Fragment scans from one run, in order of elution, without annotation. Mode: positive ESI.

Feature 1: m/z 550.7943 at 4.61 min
136.0744	28
155.0796	26
183.1483	22
213.0860	19
217.1328	24
230.1129	100
231.1165	10
235.1434	19
240.1689	9
245.1275	17
252.1335	16
263.1382	10
337.2230	44
365.2179	25

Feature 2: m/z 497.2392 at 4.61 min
116.0685	100
120.0799	35
136.0744	69
185.0534	29
230.0770	39
231.1135	19
233.1254	50
247.1037	36
248.0872	24
261.1243	28
279.1365	22
358.1350	44
359.1217	38
443.1550	25

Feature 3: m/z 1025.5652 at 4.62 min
245.1142	5
342.1814	8
373.1721	5
455.2655	10
583.3240	33
584.3275	10
653.4023	9
682.3925	4
781.4598	44
782.4627	18
827.4294	100
828.4321	45
829.4349	12
1025.5652	54

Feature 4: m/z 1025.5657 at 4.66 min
245.1128	6
342.1800	9
373.1707	6
455.2648	10
583.3228	34
584.3248	10
653.4010	9
781.4583	42
782.4613	18
783.4677	5
827.4274	100
828.4310	43
829.4338	11
1025.5627	70

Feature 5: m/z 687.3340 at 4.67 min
167.0805	9
185.0911	5
189.0864	6
212.1025	19
217.0819	24
229.1541	100
230.1573	12
288.1188	9
309.1450	7
440.2492	16
516.2097	5
534.2189	21
535.2235	6
647.3024	6

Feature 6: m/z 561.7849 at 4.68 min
136.0741	59
155.0805	23
183.1487	24
213.0870	16
217.1333	38
230.1132	100
231.1145	13
235.1436	33
245.1279	17
252.1332	19
263.1387	12
337.2222	40
338.2258	9
365.2186	26

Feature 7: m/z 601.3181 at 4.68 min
136.0743	66
155.0802	64
183.1486	64
212.1026	57
217.1336	67
230.1129	49
235.1432	63
245.1268	41
252.1345	50
314.1339	41
331.1614	100
332.1450	39
337.2235	100
365.2172	66

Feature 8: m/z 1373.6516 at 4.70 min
212.1020	9
229.1532	21
440.2480	55
441.2509	12
534.2166	10
553.3329	8
647.3015	6
821.3260	11
916.4006	14
934.4102	62
935.4128	29
936.4153	7
1145.5051	8
1373.6515	100

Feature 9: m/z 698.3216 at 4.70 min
167.0800	7
171.0746	6
183.1476	6
185.0909	5
189.0853	9
212.1015	17
217.0805	34
229.1534	100
230.1561	16
288.1175	9
309.1432	6
440.2484	12
534.2175	12
535.2147	5

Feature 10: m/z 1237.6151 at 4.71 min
229.1517	25
337.2243	21
365.2176	34
440.2492	55
441.2491	16
534.2229	17
594.3221	80
595.3267	23
838.4455	23
934.4139	39
935.4174	21
1100.5822	100
1101.5757	68
1102.5774	22

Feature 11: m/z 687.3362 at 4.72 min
167.0799	13
184.1049	5
185.0898	7
189.0864	7
212.1006	20
217.0813	26
229.1533	100
230.1555	14
288.1194	9
309.1452	10
314.1486	6
440.2497	11
534.2189	19
535.2205	7

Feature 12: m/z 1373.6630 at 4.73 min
212.1018	19
229.1543	24
440.2511	69
441.2558	11
534.2219	12
553.3356	10
821.3168	12
906.4247	8
916.4072	15
917.3910	7
934.4202	65
935.4218	32
1145.5095	9
1373.6539	100

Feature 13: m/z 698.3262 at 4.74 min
167.0829	13
183.1478	18
211.1419	16
212.1025	23
217.0818	33
229.1529	100
230.1597	22
244.1274	18
245.1134	17
284.1276	13
288.1175	15
399.2578	13
440.2483	11
534.2175	11

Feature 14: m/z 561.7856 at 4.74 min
136.0737	50
155.0790	24
183.1473	27
213.0855	13
217.1327	37
230.1121	100
231.1114	11
235.1425	36
245.1279	25
252.1328	25
263.1395	15
337.2210	39
338.2244	12
365.2159	20

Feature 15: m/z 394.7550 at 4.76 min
110.0697	37
136.0748	16
166.0611	63
209.1401	27
217.1351	21
220.1074	36
229.1556	47
233.1392	24
237.1343	100
245.1259	15
261.1322	24
279.1429	19
350.2178	46
376.1959	31

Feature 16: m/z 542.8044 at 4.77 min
155.0820	16
169.1345	35
197.1284	46
212.1043	21
229.1566	25
230.1124	36
244.1257	18
254.0946	17
263.1394	100
264.1422	15
296.1990	31
331.1643	17
360.1938	71
361.2011	20

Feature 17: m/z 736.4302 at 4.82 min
116.0686	9
200.1397	7
211.1431	8
212.1037	8
213.1222	100
214.1258	11
217.1328	12
228.1339	6
229.1546	17
230.1136	6
245.1264	17
360.1910	11
440.2516	8
638.3489	13

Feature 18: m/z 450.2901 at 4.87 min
110.0693	81
116.0698	100
169.1326	26
183.1508	68
211.1445	33
223.1546	61
233.1384	24
243.1315	27
261.1356	30
279.1482	46
348.2057	30
364.2372	26
392.2318	51
433.2857	24

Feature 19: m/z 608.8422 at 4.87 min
110.0697	20
116.0703	22
136.0732	21
155.0807	21
183.1474	48
211.1423	27
213.0849	23
213.1590	20
217.1324	72
229.1533	63
230.1120	100
245.1262	42
337.2188	27
408.1920	28

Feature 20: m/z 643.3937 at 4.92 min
147.0744	17
169.1325	12
183.1469	11
185.1656	9
217.1358	13
226.1183	29
229.1535	35
244.1290	100
245.1284	18
266.1134	10
325.1876	29
351.2024	21
438.2710	13
634.3932	14

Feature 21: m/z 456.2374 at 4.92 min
120.0784	10
136.0737	100
137.0783	12
155.0788	10
217.1343	22
219.1480	8
229.1535	24
235.1423	30
245.1241	11
263.1359	7
292.1270	13
383.2259	12
405.2083	16
439.1937	14

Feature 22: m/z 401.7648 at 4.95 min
110.0689	26
136.0735	8
166.0611	40
178.1322	11
183.1462	23
211.1427	17
223.1546	41
229.1537	32
233.1348	11
234.1212	24
251.1497	100
261.1297	9
364.2331	38
376.1983	15

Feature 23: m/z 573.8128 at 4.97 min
171.1485	100
199.1072	65
199.1440	40
217.1332	50
227.1022	80
229.1174	36
245.1280	58
342.1815	76
344.1811	84
427.2699	35
455.2657	89
472.2922	50
474.7437	87
475.2449	51

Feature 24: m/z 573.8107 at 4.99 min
120.0791	33
171.1478	100
199.1066	67
199.1428	35
217.1320	51
227.1016	69
229.1172	32
245.1261	56
342.1797	65
344.1804	69
455.2622	72
472.2888	42
474.7429	84
475.2436	43

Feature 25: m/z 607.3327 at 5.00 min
133.0611	9
136.0735	13
155.0831	19
183.1507	23
185.1665	17
213.0867	20
213.1596	13
217.1348	13
230.1145	100
231.1164	15
245.1292	19
252.1358	9
337.2240	28
365.2219	12

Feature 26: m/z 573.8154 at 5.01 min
120.0793	35
171.1484	100
199.1073	73
199.1438	34
217.1325	43
227.1033	78
229.1171	41
245.1278	60
342.1805	64
344.1819	91
455.2619	83
472.2914	46
474.7453	81
475.2459	51

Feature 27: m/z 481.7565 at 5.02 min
110.0683	8
120.0784	100
169.0938	8
199.1055	25
213.1213	16
217.1321	40
223.1091	20
227.1023	67
229.1560	13
245.1265	30
268.1652	8
298.1759	8
326.1728	22
471.2210	12

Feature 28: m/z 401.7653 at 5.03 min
110.0685	37
166.0601	52
178.1309	17
221.1029	12
223.1551	37
229.1529	50
234.1219	26
249.0999	17
251.1490	100
252.1530	14
261.1347	18
279.1417	17
364.2324	44
376.1962	26

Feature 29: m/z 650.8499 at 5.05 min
155.0802	14
173.1275	18
183.1484	13
201.1232	30
211.1429	11
213.0869	16
229.1549	20
230.1141	100
245.1274	13
252.1339	11
300.1934	20
337.2237	33
365.2202	23
594.3305	11

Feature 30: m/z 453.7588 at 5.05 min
110.0698	27
136.0747	49
138.1262	99
183.1482	24
188.1417	50
213.0855	31
217.1341	22
223.1550	19
229.1531	43
230.1146	66
285.1975	100
313.1893	30
337.2242	18
350.2158	32

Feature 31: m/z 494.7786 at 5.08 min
116.0685	35
120.0782	34
136.0771	18
155.0802	46
171.1465	34
183.1488	37
217.1344	100
218.1341	20
229.1551	77
230.1559	30
240.1715	20
245.1279	32
251.1470	19
337.2226	32

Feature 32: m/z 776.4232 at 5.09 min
197.1279	12
230.1129	19
245.1136	100
246.1148	12
296.1973	13
331.1615	13
342.1823	9
428.2134	10
455.2646	9
583.3237	31
584.3276	12
707.4069	11
725.4181	19
726.4241	8

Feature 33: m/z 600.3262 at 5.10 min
136.0739	69
155.0792	37
183.1492	85
212.1034	69
217.1346	86
229.1553	35
232.1295	48
235.1430	64
245.1288	50
252.1363	51
312.1589	40
329.1828	100
337.2250	95
365.2175	63

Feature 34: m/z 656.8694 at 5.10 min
155.0822	14
183.1487	20
185.1625	13
211.1451	16
213.0878	19
213.1594	23
217.1317	14
229.1534	21
230.1142	100
231.1158	13
244.1300	18
245.1315	24
337.2260	24
365.2175	26

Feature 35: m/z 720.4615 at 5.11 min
140.1421	16
147.0760	12
166.0600	18
169.1319	14
229.1549	52
244.1295	100
245.1282	19
253.2257	45
279.1446	23
281.2222	70
376.1946	15
378.2736	23
440.2487	28
477.3412	18

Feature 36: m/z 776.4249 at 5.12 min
197.1270	12
230.1118	24
245.1130	100
246.1155	11
296.1952	18
331.1603	14
342.1796	10
428.2146	13
455.2640	12
583.3237	30
584.3261	11
626.3486	8
707.4086	11
725.4186	19

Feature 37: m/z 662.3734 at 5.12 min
197.1258	7
199.1058	6
245.1124	100
246.1155	11
296.1962	7
298.1755	14
342.1806	11
355.1614	6
397.2427	18
455.2628	12
496.3109	18
497.3153	6
583.3207	24
584.3262	5

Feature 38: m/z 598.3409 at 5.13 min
143.1155	53
171.1113	65
199.1071	63
212.1036	54
217.1346	43
227.1024	56
245.1294	67
329.1860	58
337.2257	68
342.1829	65
344.1848	74
365.2167	52
455.2677	53
583.3228	100

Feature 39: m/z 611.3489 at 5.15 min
120.0792	8
169.1330	13
197.1280	30
217.1323	7
245.1138	100
246.1182	12
296.1976	28
342.1825	20
395.2661	13
427.2711	8
455.2670	15
472.2930	8
583.3229	20
584.3266	8

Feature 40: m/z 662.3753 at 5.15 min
169.1329	7
197.1284	8
229.1559	11
245.1131	100
246.1159	12
296.1978	7
298.1766	20
342.1842	10
397.2457	21
455.2650	12
496.3136	18
497.3167	6
583.3233	20
584.3316	8

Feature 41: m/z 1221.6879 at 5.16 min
296.1975	13
395.2654	7
455.2649	5
583.3223	20
584.3226	5
827.4327	53
828.4378	24
829.4283	7
849.5261	7
926.4886	5
977.5906	12
978.5844	6
1025.5704	6
1221.6890	100

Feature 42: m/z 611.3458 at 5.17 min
169.1332	22
181.0952	11
197.1271	46
201.1234	13
217.1329	17
245.1128	100
246.1148	16
296.1948	31
342.1808	25
395.2634	18
427.2673	13
455.2633	23
492.3203	12
583.3221	30

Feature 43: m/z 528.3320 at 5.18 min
110.0688	22
120.0788	21
136.0734	17
155.0827	18
183.1477	27
211.1434	24
215.1381	45
223.1549	22
229.1540	100
245.1124	15
251.1476	33
461.2868	34
476.2933	15
504.2953	19

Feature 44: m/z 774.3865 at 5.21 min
172.1149	8
229.1530	3
319.1831	11
323.1685	4
331.1607	13
347.1771	13
428.2117	100
429.2152	21
774.3831	8

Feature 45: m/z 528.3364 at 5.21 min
110.0683	19
155.0789	12
169.1298	19
183.1474	25
197.1643	17
211.1419	21
215.1382	29
223.1544	27
229.1520	100
245.1124	21
251.1474	36
284.1206	17
342.1776	15
504.2903	36

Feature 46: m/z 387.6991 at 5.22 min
115.0827	4
120.0832	4
172.1133	100
173.1152	9
174.1090	4
188.1410	5
200.1086	6
212.1394	7
319.1829	50
320.1833	9
347.1769	26
348.1793	4

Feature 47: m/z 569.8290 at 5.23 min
120.0776	25
185.1647	38
199.1063	26
213.1594	36
217.1319	42
227.1038	27
229.1544	19
245.1163	100
246.1231	21
342.1805	49
358.2035	29
427.2722	28
455.2616	46
472.2921	24

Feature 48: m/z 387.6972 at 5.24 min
115.0833	4
120.0806	6
171.0416	10
172.1145	100
173.1166	11
174.1108	5
188.1402	7
199.0744	10
200.1105	10
212.1378	9
217.1300	4
319.1839	46
320.1867	4
347.1780	31

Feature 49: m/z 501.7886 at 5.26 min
120.0824	13
127.0861	12
136.0734	30
155.0806	24
185.1637	36
213.1591	17
217.1324	39
229.1538	100
230.1563	12
245.1281	21
261.1227	12
286.1767	18
383.2272	24
399.2031	12

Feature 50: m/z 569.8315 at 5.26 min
120.0789	36
171.1485	37
185.1624	60
199.1054	33
213.1557	51
226.1174	49
229.1539	100
245.1166	91
342.1778	82
358.2058	43
389.1758	30
427.2697	37
455.2646	61
472.2851	31

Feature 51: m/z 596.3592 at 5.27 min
147.0737	19
169.1312	12
183.1484	15
217.1327	11
227.1007	12
244.1277	100
245.1283	27
342.1806	26
413.2512	16
441.2461	25
442.2516	12
526.3347	10
554.3317	26
555.3478	11

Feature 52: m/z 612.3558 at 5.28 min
120.0786	24
171.1479	84
199.1067	48
199.1433	100
217.1325	25
227.1020	63
229.1165	30
245.1265	33
342.1804	44
344.1810	75
455.2639	50
472.2932	22
583.3230	78
584.3254	27

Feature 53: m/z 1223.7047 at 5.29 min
342.1793	8
455.2630	13
472.2408	10
583.3229	38
584.3262	12
752.4703	16
753.4714	8
880.5287	53
881.5310	28
926.4987	78
927.5008	39
928.5069	12
1025.5642	9
1223.7002	100

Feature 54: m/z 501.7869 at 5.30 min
136.0746	82
155.0796	31
183.1463	23
185.1619	37
213.1603	22
217.1318	78
229.1539	100
230.1599	19
233.1287	26
245.1258	20
259.1791	17
261.1268	19
383.2286	28
399.2000	25

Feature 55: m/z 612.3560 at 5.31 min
120.0794	24
171.1489	79
199.1070	42
199.1429	100
217.1342	35
227.1025	68
229.1171	24
245.1284	45
342.1827	41
344.1810	75
427.2701	31
455.2658	60
583.3216	63
584.3254	28

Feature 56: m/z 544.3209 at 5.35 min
116.0685	97
120.0810	35
127.0850	42
155.0794	52
173.1266	100
183.1501	56
201.1216	60
211.1077	66
217.1326	53
229.1560	80
233.1299	42
348.2032	53
453.2129	46
454.1987	47

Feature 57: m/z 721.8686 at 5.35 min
140.1408	11
169.1321	11
212.1015	15
229.1535	50
230.1116	10
244.1298	100
245.1331	18
253.2263	42
281.2220	66
282.2274	17
378.2743	18
440.2497	33
477.3407	25
534.2220	11

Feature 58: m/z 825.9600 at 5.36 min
197.1288	17
199.1075	17
227.1024	40
230.1142	28
296.1978	23
331.1618	17
344.1820	100
345.1862	16
583.3252	46
584.3277	19
626.3505	15
707.4101	23
725.4180	41
726.4224	17

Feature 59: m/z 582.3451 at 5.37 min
127.0860	7
130.0480	8
147.0749	37
155.0827	16
183.1482	24
197.1273	6
211.1424	28
227.1023	15
229.1574	6
244.1286	100
245.1282	21
284.1389	7
302.1528	7
310.2117	21

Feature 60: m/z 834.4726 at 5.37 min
199.1091	14
227.1024	36
230.1138	41
296.1979	22
331.1605	27
344.1812	100
345.1843	16
395.2661	16
583.3225	36
584.3253	15
626.3486	17
707.4064	19
725.4175	45
726.4223	19

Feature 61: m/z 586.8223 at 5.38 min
120.0776	57
183.1499	28
199.1041	32
211.1440	44
227.1007	60
229.1556	70
231.1227	28
244.1266	35
245.1189	100
342.1810	65
427.2723	41
455.2660	43
472.2868	28
583.3191	60

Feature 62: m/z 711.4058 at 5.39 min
199.1069	39
227.1024	59
229.1172	22
247.1286	10
296.1960	10
298.1758	24
342.1819	14
344.1817	100
345.1835	15
397.2454	34
455.2638	16
496.3122	32
583.3236	39
584.3277	13

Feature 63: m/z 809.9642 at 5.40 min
200.1388	6
228.1357	4
229.1557	5
263.1400	38
264.1422	6
308.1970	5
360.1921	100
361.1958	21
362.1975	3
638.3516	8
639.3582	3

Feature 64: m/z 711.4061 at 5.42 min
199.1070	43
227.1022	61
229.1169	25
247.1278	12
296.1973	11
298.1768	30
342.1805	19
344.1810	100
345.1837	22
397.2436	38
455.2650	20
496.3116	32
583.3221	38
584.3259	16

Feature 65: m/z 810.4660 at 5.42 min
195.1104	3
200.1390	5
228.1349	4
263.1380	39
264.1440	5
308.1972	4
360.1908	100
361.1942	24
362.1983	4
409.2441	4
537.3044	4
638.3480	7

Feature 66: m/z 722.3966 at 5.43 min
197.1253	19
199.1082	63
227.1033	63
229.1188	23
229.1563	23
230.1164	19
296.1952	23
298.1777	62
342.1826	22
344.1810	100
345.1847	29
397.2440	51
496.3169	32
583.3254	37

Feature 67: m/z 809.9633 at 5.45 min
200.1374	6
228.1349	5
229.1519	4
244.1282	4
263.1396	46
264.1429	9
308.1983	4
360.1934	100
361.1952	20
362.2037	3
409.2471	3
459.2588	5
537.3052	5
638.3495	7

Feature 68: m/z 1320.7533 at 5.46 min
296.1974	14
395.2665	15
455.2642	10
492.3154	9
583.3235	20
584.3256	7
849.5328	10
850.5226	7
926.4996	50
927.5057	28
928.5071	11
977.5777	24
978.5956	15
1320.7595	100

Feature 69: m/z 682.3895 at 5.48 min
197.1286	24
211.1437	13
212.0999	13
226.1181	27
229.1526	17
230.1175	15
263.1390	80
296.1990	14
340.1587	36
360.1921	100
361.1933	21
453.2485	31
638.3534	15
653.3558	12

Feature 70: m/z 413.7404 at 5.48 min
110.0686	9
120.0781	7
140.1423	35
141.1416	9
155.0827	11
155.1219	7
183.1118	6
199.1061	8
211.1799	100
212.1821	15
217.1311	15
239.1752	63
240.1831	12
277.1649	9

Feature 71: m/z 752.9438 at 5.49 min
183.1474	12
211.1475	9
229.1553	37
230.1136	8
230.1559	7
244.1295	7
245.1241	7
263.1387	45
360.1919	100
361.1942	21
383.2292	15
622.0216	7
638.3446	7
751.4313	9

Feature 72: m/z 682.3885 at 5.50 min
169.1331	17
173.1272	12
197.1258	17
201.1230	12
211.1441	12
226.1179	21
229.1547	23
263.1380	76
296.1986	20
340.1637	29
360.1938	100
361.1955	19
453.2480	29
638.3520	13

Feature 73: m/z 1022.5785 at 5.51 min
263.1388	21
264.1400	5
340.1610	5
360.1912	100
361.1931	19
453.2404	6
459.2586	6
635.3519	5
653.3642	14
654.3716	3
933.5316	4

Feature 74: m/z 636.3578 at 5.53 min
120.0802	58
166.0835	53
171.1499	28
199.1065	41
199.1417	20
227.1036	59
229.1536	20
245.1293	22
265.1545	27
342.1767	36
455.2650	54
472.2886	21
583.3248	100
584.3262	42

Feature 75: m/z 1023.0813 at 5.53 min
263.1393	19
340.1585	4
360.1930	100
361.1949	18
362.1968	3
453.2465	5
459.2596	4
635.3511	4
638.3484	4
653.3700	12
654.3742	4
933.5420	3

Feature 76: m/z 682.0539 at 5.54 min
169.1342	17
183.1492	12
197.1274	20
198.1253	13
226.1172	19
229.1543	15
263.1402	59
264.1455	16
340.1599	23
360.1922	100
361.1958	14
453.2460	26
638.3492	12
653.3633	14

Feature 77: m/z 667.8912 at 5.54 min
183.1487	24
197.1297	36
211.1444	27
227.1029	28
229.1539	53
244.1304	28
245.1161	80
296.1957	21
310.2092	21
342.1836	32
344.1827	19
409.2784	20
583.3220	25
622.0301	100

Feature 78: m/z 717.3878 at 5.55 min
169.1329	30
229.1573	11
245.1142	100
310.1411	22
342.1793	19
381.2141	31
409.2092	41
410.2065	14
455.2642	21
472.2926	14
480.2794	11
508.2750	35
583.3253	40
584.3266	20

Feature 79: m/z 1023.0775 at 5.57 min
245.1200	3
263.1378	24
340.1629	7
360.1915	100
361.1946	25
362.2014	4
453.2477	6
459.2590	6
635.3599	4
636.3454	5
638.3464	5
639.3561	3
653.3644	17
933.5428	5

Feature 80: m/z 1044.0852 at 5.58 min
245.1125	100
246.1165	11
342.1806	7
355.1618	7
455.2653	9
472.2902	6
583.3224	33
584.3257	12
638.3458	5
827.4250	44
828.4277	22
829.4330	6
865.4777	6
1032.6053	8

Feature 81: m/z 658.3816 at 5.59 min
120.0799	11
183.1475	10
195.1116	13
211.1411	11
217.1337	12
229.1515	10
245.1136	100
246.1154	11
342.1810	22
455.2676	27
472.2938	14
583.3268	30
584.3289	16
638.3572	11

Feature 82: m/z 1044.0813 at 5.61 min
245.1124	100
246.1147	12
342.1783	7
355.1603	6
373.1706	7
455.2628	8
583.3210	33
584.3235	13
638.3486	6
827.4258	40
828.4292	20
865.4764	6
1032.6045	8
1033.6063	5

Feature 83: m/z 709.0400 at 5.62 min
155.1154	20
183.1129	24
183.1477	16
200.1387	100
201.1386	16
211.1417	15
228.1348	18
229.1521	12
245.1120	38
632.9977	35
633.3331	41
633.6651	19
634.0019	13
638.3484	8

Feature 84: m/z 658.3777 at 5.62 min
183.1481	23
211.1426	17
212.1451	16
217.1350	24
245.1141	100
246.1186	17
308.1960	19
342.1769	29
455.2629	43
472.2893	21
527.2827	15
583.3227	48
584.3207	21
638.3533	15

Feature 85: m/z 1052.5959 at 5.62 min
200.1374	6
245.1132	100
246.1172	13
308.1952	6
342.1795	7
373.1711	7
455.2641	8
583.3239	31
584.3248	9
638.3499	9
827.4282	41
828.4316	19
941.0139	15
941.5193	11

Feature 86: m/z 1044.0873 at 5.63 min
245.1134	100
246.1161	11
342.1809	9
355.1615	7
373.1725	5
455.2648	9
583.3224	32
584.3277	11
638.3501	6
827.4290	39
828.4314	17
829.4329	5
865.4749	6
1032.6084	8

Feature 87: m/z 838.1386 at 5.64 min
226.1181	10
245.1129	100
246.1148	12
340.1603	15
342.1804	11
453.2437	17
455.2664	12
583.3222	35
584.3248	14
638.3505	9
653.3605	20
821.4158	21
822.4229	9
827.4244	16

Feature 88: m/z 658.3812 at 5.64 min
183.1471	15
188.0684	9
211.1451	17
217.1320	14
229.1505	10
245.1152	100
342.1785	42
427.2672	13
455.2624	26
472.2893	9
555.3245	10
583.3194	37
584.3244	15
638.3511	15

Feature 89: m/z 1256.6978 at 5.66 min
245.1131	89
246.1170	8
373.1729	10
453.2478	13
455.2643	11
583.3242	44
584.3264	19
635.3513	10
653.3649	44
654.3677	11
827.4317	100
828.4362	37
829.4349	13
1032.6104	12

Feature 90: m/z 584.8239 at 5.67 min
140.1437	19
155.0813	16
183.1487	25
213.0845	20
217.1321	12
230.1121	100
231.1215	11
245.1267	16
252.1323	11
303.2051	51
331.2014	50
337.2261	22
365.2134	13
399.1999	17

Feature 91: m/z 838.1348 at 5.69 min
226.1179	10
245.1131	100
246.1158	11
340.1621	16
342.1807	10
453.2445	15
455.2641	16
583.3226	29
584.3256	13
638.3494	9
653.3572	15
821.4157	19
822.4195	11
827.4274	17

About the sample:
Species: Staphylococcus aureus
Mass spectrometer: impact
Study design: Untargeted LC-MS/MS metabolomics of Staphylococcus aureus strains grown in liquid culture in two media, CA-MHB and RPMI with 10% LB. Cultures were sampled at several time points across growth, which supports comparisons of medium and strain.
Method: positive polarity, MS2
Medium: CA-MHB
Time: 5.25 h
Strain: D592
Study: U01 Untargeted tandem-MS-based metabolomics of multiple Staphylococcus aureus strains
